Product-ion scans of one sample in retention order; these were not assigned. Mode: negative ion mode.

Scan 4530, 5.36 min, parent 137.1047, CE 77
{"x": [121.9439, 132.0049, 137.1048],
 "i": [204, 188, 999]}

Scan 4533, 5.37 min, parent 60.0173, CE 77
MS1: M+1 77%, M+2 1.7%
{"x": [60.0173],
 "i": [999]}

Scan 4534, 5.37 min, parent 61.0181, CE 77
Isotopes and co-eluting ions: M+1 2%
{"x": [61.0182],
 "i": [999]}

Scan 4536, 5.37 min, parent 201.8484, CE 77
{"x": [50.0317, 59.0139, 60.0175, 61.9885, 158.0375],
 "i": [53, 769, 87, 999, 77]}

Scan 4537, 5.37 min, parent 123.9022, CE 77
{"x": [54.6906, 57.4419, 67.1832, 94.2478, 123.9022],
 "i": [89, 86, 81, 100, 999]}

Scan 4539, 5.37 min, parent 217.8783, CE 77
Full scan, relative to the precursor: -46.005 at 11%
{"x": [58.9866, 59.0138, 60.0174, 61.9886, 125.8928, 139.8612, 171.8860, 212.8642],
 "i": [385, 999, 616, 602, 735, 405, 495, 454]}

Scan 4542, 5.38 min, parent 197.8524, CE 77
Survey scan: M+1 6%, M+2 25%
{"x": [45.9936, 49.9710, 61.9885, 107.9038, 197.8528],
 "i": [24, 15, 999, 15, 29]}

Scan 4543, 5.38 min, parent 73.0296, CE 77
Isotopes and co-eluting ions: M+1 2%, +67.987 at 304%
{"x": [55.2895, 73.0296],
 "i": [37, 999]}

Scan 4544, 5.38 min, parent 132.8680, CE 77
{"x": [48.0409, 58.0301, 65.5922, 132.8681],
 "i": [27, 26, 24, 999]}

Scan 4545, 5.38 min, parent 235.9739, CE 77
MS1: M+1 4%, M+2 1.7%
{"x": [59.0140, 64.3359, 197.1643],
 "i": [999, 80, 85]}

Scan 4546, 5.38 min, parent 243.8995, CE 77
{"x": [59.0138, 61.9885, 93.4678, 123.7603, 197.9056],
 "i": [106, 999, 78, 80, 114]}

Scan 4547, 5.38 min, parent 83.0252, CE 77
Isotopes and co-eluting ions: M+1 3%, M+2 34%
{"x": [41.0147, 83.0253],
 "i": [410, 999]}

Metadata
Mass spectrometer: Thermo Orbitrap Exploris 240
Run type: blank
Sample: material: Bacterial cells
Project: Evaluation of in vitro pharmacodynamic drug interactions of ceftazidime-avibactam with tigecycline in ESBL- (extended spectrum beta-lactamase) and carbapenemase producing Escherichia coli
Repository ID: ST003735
